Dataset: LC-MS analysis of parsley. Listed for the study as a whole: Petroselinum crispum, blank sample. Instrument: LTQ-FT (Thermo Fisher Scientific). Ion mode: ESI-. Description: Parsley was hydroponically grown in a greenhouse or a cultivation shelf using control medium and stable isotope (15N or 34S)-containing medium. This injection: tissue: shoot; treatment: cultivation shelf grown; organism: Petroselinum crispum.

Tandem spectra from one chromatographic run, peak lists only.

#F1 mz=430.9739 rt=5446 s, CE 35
168.9894 100
280.9838 50
385.1883 26
122.8930 7
210.9067 7
238.2358 6
231.8698 6
151.9535 6
134.1661 6
168.9249 5

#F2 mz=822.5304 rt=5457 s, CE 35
762.5087 100
519.2188 82
690.9650 59
677.0262 55
562.0803 45
748.6482 45
750.2119 40
561.1964 40
562.9588 39
481.1369 38

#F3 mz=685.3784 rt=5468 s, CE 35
277.2177 100
513.3069 59
517.7197 33
621.3687 25
563.8434 20
677.0338 19
614.7474 19
502.5195 15
639.3783 13
520.7177 10

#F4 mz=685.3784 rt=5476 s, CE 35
517.7244 100
277.2175 88
614.7473 60
673.2287 53
520.3430 45
563.8429 45
513.3052 42
481.1355 33
307.0899 32
561.6389 29

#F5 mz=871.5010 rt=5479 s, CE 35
843.1110 100
690.9312 80
614.1649 74
610.5714 67
677.0295 65
789.6399 63
673.2244 62
750.2184 59
561.2034 56
563.8426 54

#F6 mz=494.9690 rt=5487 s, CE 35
430.9738 100

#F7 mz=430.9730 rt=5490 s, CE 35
168.9894 100
280.9835 68
385.1872 20
425.1966 9
392.9561 8
325.1502 8
306.3138 8
266.2795 7
213.8855 6
213.9445 5

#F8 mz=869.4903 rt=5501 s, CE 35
591.2665 100
657.3525 49
843.1111 43
614.1624 42
675.3640 37
519.2173 33
277.2175 29
563.8436 27
690.9230 26
839.1630 26

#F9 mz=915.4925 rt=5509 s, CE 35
519.2170 100
562.0787 86
614.1708 81
614.7517 74
516.9795 73
560.3234 63
750.2187 62
789.6387 44
518.8446 43
673.2131 42

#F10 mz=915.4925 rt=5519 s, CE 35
750.2170 100
562.9603 90
516.9786 77
519.2169 66
690.9599 53
748.6581 53
560.3281 51
561.2003 44
563.8398 44
751.7782 39

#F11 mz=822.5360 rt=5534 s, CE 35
762.5065 100
562.0790 82
561.1998 61
519.2187 60
612.6536 59
690.9848 58
750.2089 57
563.8424 52
614.7444 51
560.3255 48

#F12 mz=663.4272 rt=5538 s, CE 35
517.7213 100
612.6514 83
614.1953 80
519.2180 65
325.1658 46
560.3299 45
519.5952 41
562.0823 40
563.8384 38
425.2187 35
